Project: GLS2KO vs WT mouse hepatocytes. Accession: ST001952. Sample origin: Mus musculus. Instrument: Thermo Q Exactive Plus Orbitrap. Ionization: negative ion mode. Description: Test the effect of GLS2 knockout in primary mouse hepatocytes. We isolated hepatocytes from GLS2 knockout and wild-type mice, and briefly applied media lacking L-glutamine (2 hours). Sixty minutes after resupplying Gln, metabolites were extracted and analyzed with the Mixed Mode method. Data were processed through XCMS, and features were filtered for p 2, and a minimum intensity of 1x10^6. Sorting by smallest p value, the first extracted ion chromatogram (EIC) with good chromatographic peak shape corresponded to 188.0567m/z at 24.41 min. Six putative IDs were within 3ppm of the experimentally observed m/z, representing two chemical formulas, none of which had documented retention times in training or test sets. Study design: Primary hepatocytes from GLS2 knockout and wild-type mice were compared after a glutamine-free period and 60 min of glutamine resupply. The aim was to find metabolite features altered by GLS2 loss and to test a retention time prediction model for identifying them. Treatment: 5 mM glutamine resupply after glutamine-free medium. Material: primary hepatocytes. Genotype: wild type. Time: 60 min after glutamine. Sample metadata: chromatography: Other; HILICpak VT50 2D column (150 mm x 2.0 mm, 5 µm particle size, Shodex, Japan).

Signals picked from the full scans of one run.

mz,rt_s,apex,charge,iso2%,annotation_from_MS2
126.7589,1167,4.8e5,-,-,
127.0510,1171,4.4e5,-,-,
127.0511,1180,5.5e5,-,-,
126.7586,1191,3.4e5,-,-,
75.0088,1202,3.7e6,-,-,
117.0194,1202,1.1e6,-,-,
127.0510,1202,6.2e5,-,-,
160.0616,1202,5.2e5,1,-,
126.7586,1202,4.9e5,-,-,
85.0044,1202,4.0e5,-,-,
98.9491,1209,6.2e6,-,-,
345.0800,1209,5.1e5,1,-,
288.1202,1209,4.3e5,1,-,
127.0509,1215,3.5e5,-,-,
75.0088,1230,3.6e6,-,-,
85.0044,1230,4.3e5,-,-,
248.8434,1232,9.9e5,-,-,
126.9050,1239,6.5e7,-,-,
194.8926,1239,6.0e5,-,-,
126.7588,1247,5.8e5,-,-,
127.0510,1247,5.6e5,-,-,
126.7588,1265,3.4e5,-,-,
126.7588,1270,4.7e5,-,-,
306.0768,1282,3.7e6,1,4,
433.9895,1282,7.6e5,1,4,
328.0589,1282,6.0e5,1,4,
75.0088,1286,3.7e6,1,-,
100.9461,1286,2.5e6,-,-,
126.7588,1288,4.6e5,-,-,
126.7588,1294,3.5e5,-,-,
146.0459,1297,4.4e5,-,-,
126.7586,1321,3.5e5,-,-,
127.0511,1324,6.1e5,-,-,
127.0511,1332,3.5e5,-,-,
112.9857,1333,2.6e6,-,-,C2F3O2-
103.0401,1342,5.4e5,-,-,C4H7O3-
276.7993,1345,4.4e6,-,-,
248.8433,1345,9.1e5,-,-,
126.7587,1346,3.5e5,-,-,
127.0510,1351,3.9e5,-,-,
103.0401,1352,5.3e5,-,-,C4H7O3-
98.9491,1353,8.3e6,-,-,
75.0088,1353,3.5e6,1,1,
371.9333,1354,4.0e6,1,-,
343.9772,1355,3.7e5,1,29,
127.0509,1356,3.8e5,-,-,
341.9227,1359,3.1e6,-,-,
355.9383,1360,4.4e5,-,-,
176.9361,1364,5.8e6,-,-,
224.8821,1364,1.3e6,-,-,
96.9605,1364,5.8e5,-,-,
188.9056,1364,3.4e5,-,-,
96.9696,1366,2.5e7,-,-,
194.9466,1366,9.2e6,1,-,
78.9591,1366,4.6e6,1,-,
292.9236,1366,1.1e6,-,-,
98.9491,1370,2.0e7,1,33,
380.7146,1370,4.1e6,-,-,
314.9057,1370,1.2e6,-,-,
216.9286,1370,8.0e5,-,-,
412.8829,1370,7.8e5,-,-,
313.9665,1370,5.7e5,1,30,
301.9479,1370,3.7e5,-,-,
96.9604,1374,4.0e5,-,-,
164.9571,1376,5.6e5,-,-,
299.9508,1379,1.3e6,-,-,
98.9491,1390,1.7e7,-,-,
268.9833,1390,6.2e5,-,-,
145.0506,1392,9.2e5,1,-,C6H9O4-
117.0194,1392,8.4e5,1,-,
165.0193,1392,5.6e5,1,-,
131.0349,1392,3.5e5,1,-,
171.0065,1394,2.1e6,-,-,
327.9069,1396,7.7e6,1,-,
343.9772,1398,4.7e5,-,-,
164.9571,1400,6.3e5,-,-,
371.9333,1412,6.1e6,1,-,
75.0088,1412,4.7e6,-,-,
126.7593,1412,4.6e5,-,-,
270.8123,1412,4.1e5,-,-,
85.0044,1412,4.0e5,-,-,
126.7587,1414,6.3e5,-,-,
127.0510,1415,6.2e5,-,-,
161.0456,1423,3.7e5,1,-,C6H9O5-
126.7586,1424,5.0e5,-,-,
127.0510,1425,5.3e5,-,-,
126.7587,1433,3.9e5,-,-,
98.9491,1438,7.5e6,-,-,
75.0088,1438,3.9e6,-,-,
133.0142,1439,1.9e7,1,1,C4H5O5-
115.0037,1439,1.7e6,1,-,
134.0176,1439,8.9e5,1,-,
282.9086,1442,3.9e5,1,-,
127.0510,1447,5.1e5,-,-,
126.7587,1447,4.4e5,-,-,
126.7588,1458,5.3e5,-,-,
126.9050,1465,6.5e7,-,-,
188.0565,1465,4.5e6,-,-,
126.7592,1468,3.5e5,-,-,
126.7587,1475,3.6e5,-,-,
